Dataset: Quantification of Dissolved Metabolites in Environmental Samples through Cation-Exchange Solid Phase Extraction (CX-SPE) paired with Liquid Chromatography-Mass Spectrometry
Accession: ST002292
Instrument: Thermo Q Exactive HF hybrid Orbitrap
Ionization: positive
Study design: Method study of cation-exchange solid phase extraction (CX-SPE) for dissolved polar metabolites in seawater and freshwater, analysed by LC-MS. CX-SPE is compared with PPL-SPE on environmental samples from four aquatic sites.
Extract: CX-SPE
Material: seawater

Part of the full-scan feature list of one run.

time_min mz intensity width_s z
14.90 103.956 1.7e4 220 -
14.92 367.971 7.2e4 13 -
14.92 235.951 5.3e4 16 -
14.92 827.947 2.8e4 9 -
14.93 363.016 5.6e4 10 -
14.93 712.953 4.6e4 11 -
14.93 135.024 2.8e4 9 -
14.93 153.957 1.9e4 13 -
14.95 487.921 5.7e4 16 -
14.95 832.902 2.8e4 12 -
14.97 722.864 3.5e4 16 -
15.01 349.118 6.3e4 9 -
15.03 240.906 7.6e4 21 -
15.03 377.882 7.1e4 18 -
15.03 497.832 4.9e4 9 -
15.03 617.781 4.1e4 7 -
15.03 727.819 2.5e4 16 -
15.03 732.775 2.4e4 7 -
15.03 390.144 1.8e4 8 -
15.05 502.787 1.2e5 8 -
15.05 278.862 1.0e5 24 -
15.05 264.884 7.1e4 13 -
15.05 398.811 5.6e4 12 -
15.05 593.925 4.9e4 8 -
15.05 252.138 4.7e4 10 -
15.05 518.761 3.0e4 7 -
15.05 713.875 2.1e4 9 -
15.05 504.782 2.0e4 10 -
15.05 737.730 1.9e4 6 -
15.05 742.686 1.9e4 10 -
15.05 312.041 1.7e4 6 -
15.05 184.170 1.7e4 595 -
15.06 622.736 4.7e4 7 -
15.06 144.934 4.1e4 30 -
15.06 286.866 2.0e4 20 -
15.08 272.970 9.4e4 122 -
15.08 644.718 1.7e4 5 -
15.08 313.997 1.7e4 59 -
15.10 404.819 1.0e5 10 -
15.10 473.976 8.9e4 12 -
15.10 426.801 4.5e4 10 -
15.10 524.769 4.5e4 8 -
15.10 300.844 3.7e4 17 -
15.10 276.976 3.5e4 7 -
15.10 322.826 2.6e4 22 -
15.10 495.958 2.5e4 13 -
15.10 396.926 2.4e4 8 -
15.10 420.793 2.2e4 10 -
15.10 546.751 1.9e4 7 -
15.10 448.783 1.8e4 22 -
15.10 393.291 1.7e4 56 -
15.11 306.852 1.3e5 21 -
15.11 104.107 4.7e4 72 -
15.11 166.916 4.1e4 56 -
15.11 420.878 2.2e4 53 -
15.15 346.844 4.1e4 30 -
15.16 180.895 7.6e4 57 -
15.16 220.887 4.1e4 46 -
15.20 112.062 4.4e4 15 -
15.20 120.056 2.4e4 22 -
15.21 250.051 4.8e4 99 -
15.21 412.816 1.9e4 25 -
15.21 142.098 1.7e4 139 -
15.23 376.008 4.1e4 49 -
15.23 227.175 2.3e4 234 -
15.23 262.872 2.1e4 52 -
15.23 193.095 2.0e4 96 -
15.23 342.901 1.8e4 34 -
15.23 198.124 1.8e4 89 -
15.23 120.081 1.6e4 38 -
15.25 498.855 1.7e4 34 -
15.30 405.200 4.2e4 65 -
15.33 74.061 1.3e5 196 -
15.33 222.879 2.9e4 37 -
15.33 245.079 2.1e4 87 -
15.36 289.971 2.7e4 17 -
15.41 88.076 1.4e5 291 -
15.46 113.091 1.7e4 110 -
15.51 315.986 1.9e4 14 -
15.57 244.906 1.7e4 83 -
15.59 179.035 1.4e5 119 -
15.59 442.860 2.1e4 125 -
15.61 105.045 4.7e4 17 -
15.74 181.034 6.7e4 119 -
15.95 156.991 7.8e4 58 -
15.95 115.964 2.9e4 59 -
15.95 158.986 2.6e4 70 -
16.02 105.045 4.8e4 14 -
16.05 207.018 6.5e4 76 -
16.12 178.986 5.1e4 73 -
16.12 214.984 3.3e4 62 -
16.13 208.934 4.4e4 71 -
16.16 216.980 1.8e4 58 -
16.20 139.988 6.9e4 84 -
16.20 141.983 2.7e4 71 -
16.20 180.109 2.4e4 317 -
16.23 180.982 2.3e4 50 -
16.25 164.971 2.4e4 69 -
16.25 200.968 2.4e4 67 -
16.26 193.002 5.8e4 75 -
16.26 230.917 4.4e4 61 -
16.28 209.013 2.8e4 41 -
16.31 194.997 2.5e4 57 -
16.31 222.950 2.4e4 69 -
16.31 210.930 2.1e4 45 -
16.33 232.912 1.8e4 79 -
16.35 165.991 1.9e4 45 -
16.35 492.324 1.7e4 77 -
16.38 292.036 1.9e4 382 -
16.39 105.045 3.8e4 5 -
16.41 186.953 2.6e4 48 -
16.48 105.045 3.7e4 5 -
16.53 294.952 4.3e4 386 -
16.53 254.980 2.1e4 64 -
16.58 105.045 4.0e4 6 -
16.58 250.025 3.4e4 54 -
16.58 176.139 1.9e4 173 -
16.58 276.962 1.7e4 58 -
16.59 126.970 4.0e4 75 -
16.63 232.998 2.2e4 53 -
16.66 87.092 1.1e5 15 -
16.69 105.045 3.8e4 7 -
16.77 155.087 6.1e4 387 -
16.77 366.874 1.7e4 53 -
16.79 60.067 9.6e4 791 -
16.87 212.074 5.7e4 15 -
16.87 112.062 5.6e4 15 -
16.87 133.097 3.8e4 56 -
16.87 106.066 1.7e4 18 -
16.89 96.056 5.6e4 22 -
16.89 105.045 4.2e4 22 -
16.89 120.056 3.5e4 19 -
16.89 107.061 2.9e4 13 -
16.89 97.051 1.7e4 16 -
16.91 70.041 1.7e4 19 -
16.95 144.081 1.7e4 31 -
17.02 382.877 3.1e4 204 -
17.10 105.045 3.6e4 4 -
17.17 105.045 4.0e4 8 -
17.20 264.846 2.9e4 14 -
17.22 184.889 1.3e5 14 -
17.22 162.907 6.7e4 14 -
17.22 224.882 5.5e4 15 -
17.22 290.853 3.0e4 15 -
17.22 304.838 2.9e4 13 -
17.22 240.884 2.6e4 16 -
17.28 212.075 3.4e4 6 -
17.32 105.045 3.9e4 4 -
17.32 304.900 2.7e4 197 -
17.37 105.045 4.0e4 4 -
17.38 322.910 5.0e4 218 -
17.43 244.933 3.5e4 210 -
17.43 254.980 1.7e4 47 -
17.48 87.092 1.4e5 9 -
17.51 399.891 2.1e4 187 -
17.55 400.888 7.1e4 269 -
17.56 105.045 4.3e4 14 -
17.56 278.903 3.4e4 363 -
17.59 212.075 3.8e4 10 -
17.63 266.915 3.1e4 189 -
17.69 401.887 2.0e4 157 -
17.69 404.859 1.8e4 195 -
17.71 422.869 3.9e4 270 -
17.74 396.917 2.9e4 149 -
17.81 105.045 3.9e4 16 -
17.96 344.892 3.0e4 204 -
17.99 105.045 3.4e4 8 -
18.02 156.991 8.4e4 4 -
18.02 99.092 4.2e4 6 -
18.02 158.986 3.1e4 4 -
18.02 115.964 2.9e4 8 -
18.02 144.113 2.8e4 5 -
18.02 128.118 2.5e4 10 -
18.02 74.080 2.0e4 7 -
18.14 105.045 3.3e4 8 -
18.15 212.075 3.3e4 4 -
18.19 105.045 3.5e4 10 -
18.25 112.062 4.6e4 19 -
18.27 97.051 1.7e4 19 -
18.27 70.041 1.7e4 24 -
18.27 108.045 1.6e4 40 -
18.42 105.045 3.6e4 13 -
18.60 105.045 2.8e4 6 -
18.66 166.975 4.2e4 382 -
18.68 212.033 6.7e4 383 -
18.70 431.014 3.3e4 159 -
18.74 146.926 2.1e4 259 -
18.79 256.059 4.0e4 355 -
18.79 184.920 3.3e4 254 -
18.79 105.045 2.8e4 4 -
18.89 156.991 9.2e4 4 -
18.89 144.113 1.8e4 42 -
18.91 316.970 3.1e4 13 -
18.92 296.053 4.0e4 374 -
18.92 338.952 1.7e4 11 -
18.99 80.948 5.6e4 382 -
19.01 202.934 2.9e4 253 -
19.02 300.885 3.1e4 261 -
19.12 164.128 2.4e4 33 -
19.15 402.016 1.9e4 239 -
19.17 156.991 9.1e4 5 -
19.17 99.092 4.8e4 4 -
19.17 158.986 3.6e4 4 -
19.20 164.007 8.1e4 259 -
19.22 411.989 6.3e4 250 -
19.22 112.062 3.8e4 22 -
19.32 413.988 3.0e4 250 -
19.32 108.045 1.7e4 49 -
19.33 202.180 2.3e4 289 -
19.38 123.041 2.9e4 158 -
19.45 61.068 3.8e4 574 -
19.50 105.045 3.3e4 6 -
19.66 458.025 1.6e4 174 -
19.73 252.025 2.6e4 282 -
19.73 401.887 1.6e4 94 -
19.74 326.852 1.9e4 128 -
19.78 186.912 4.2e4 246 -
19.84 105.045 2.9e4 4 -
19.89 105.045 2.7e4 6 -
19.91 175.119 3.0e4 39 -
20.00 105.045 2.6e4 6 -
20.09 101.079 1.7e4 193 -
20.10 112.062 4.5e4 18 -
20.10 120.056 2.7e4 18 -
20.10 107.061 1.7e4 24 -
20.14 105.045 3.5e4 45 -
20.14 82.946 2.1e4 374 -
20.23 446.846 2.2e4 110 -
20.23 167.154 2.1e4 147 -
20.25 362.023 3.3e4 247 -
20.25 218.936 2.8e4 380 -
20.25 486.865 1.7e4 133 -
20.32 181.034 8.4e4 242 -
20.32 129.957 3.7e4 251 -
20.38 140.959 4.0e4 346 -
20.38 376.849 3.6e4 164 -
20.38 240.919 2.5e4 240 -
20.38 346.844 2.2e4 154 -
20.40 360.868 2.1e4 90 -
20.43 328.843 2.0e4 184 -
20.56 78.956 4.3e4 386 -
20.56 164.930 3.9e4 238 -
20.58 290.884 2.9e4 198 -
20.58 262.872 2.0e4 197 -
20.59 250.892 4.8e4 244 -
20.59 208.939 2.3e4 128 -
20.64 154.990 2.2e4 14 -
20.72 143.154 2.2e4 164 -
20.79 227.212 1.7e4 54 -
20.84 105.045 2.9e4 19 -
20.86 292.876 4.7e4 201 -
20.86 212.212 2.0e4 84 -
20.86 526.884 1.9e4 42 -
20.87 310.877 8.2e4 220 -
20.87 294.874 2.0e4 186 -
20.87 374.904 1.8e4 99 -
20.87 308.886 1.7e4 172 -
20.89 136.950 1.8e4 130 -
20.90 162.929 3.9e4 195 -
20.92 332.869 2.2e4 94 -
20.94 270.885 1.0e5 256 -
20.94 296.918 5.1e4 242 -
20.94 286.859 2.2e4 42 -
20.95 226.905 4.1e4 200 -
20.95 130.958 2.4e4 239 -
20.99 274.936 1.8e4 93 -
21.02 402.883 3.3e4 241 -
21.02 296.045 1.9e4 23 -
21.02 548.865 1.6e4 114 -
21.04 202.922 7.1e4 181 -
21.05 244.906 2.1e4 119 -
21.08 318.900 5.6e4 201 -
21.10 184.181 2.4e4 165 -
21.18 230.917 5.2e4 124 -
21.20 115.964 2.5e4 58 -
21.20 105.045 2.5e4 10 -
21.21 145.076 1.1e5 393 -
21.21 143.040 8.8e4 156 -
21.21 208.934 4.1e4 48 -
21.21 380.875 3.7e4 92 -
21.21 141.983 1.9e4 58 -
21.21 220.926 1.7e4 207 -
21.23 139.988 4.8e4 58 -
21.23 193.002 4.1e4 115 -
21.23 203.956 2.0e4 118 -
21.26 380.900 2.7e4 178 -
21.26 232.912 2.3e4 86 -
21.26 180.982 1.7e4 95 -
21.28 200.968 2.0e4 38 -
21.28 214.984 2.0e4 55 -
21.30 178.986 4.2e4 41 -
21.30 164.971 2.3e4 48 -
21.30 270.909 1.9e4 84 -
21.30 209.013 1.8e4 34 -
21.31 119.040 2.3e4 131 -
21.33 207.018 3.5e4 99 -
21.33 210.930 1.9e4 51 -
21.38 161.050 3.6e4 116 -
21.39 186.953 2.2e4 42 -
21.41 142.948 2.6e4 250 -
21.41 424.865 2.0e4 185 -
21.41 194.997 1.8e4 42 -
21.41 464.883 1.8e4 84 -
21.43 340.882 7.8e4 201 -
21.43 116.002 2.0e4 124 -
21.44 268.894 3.8e4 133 -
21.44 157.029 1.9e4 46 -
21.44 296.045 1.7e4 12 -
21.46 96.958 2.7e4 125 -
21.49 147.055 1.9e4 185 -
21.52 141.113 1.3e5 6 -
21.52 82.066 1.2e5 6 -
21.52 97.052 2.7e4 6 -
21.57 123.067 1.4e5 4 -
21.57 96.081 1.3e5 7 -
21.57 141.102 1.2e5 8 -
21.57 134.071 1.1e5 7 -
21.57 150.066 1.1e5 4 -
21.57 195.088 1.1e5 4 -
21.57 127.050 9.9e4 4 -
21.57 191.093 8.7e4 4 -
21.57 190.109 7.6e4 5 -
21.57 157.097 7.3e4 6 -
21.57 93.045 7.0e4 7 -
21.57 123.075 6.7e4 5 -
21.57 84.081 4.9e4 9 -
21.57 70.029 3.4e4 5 -
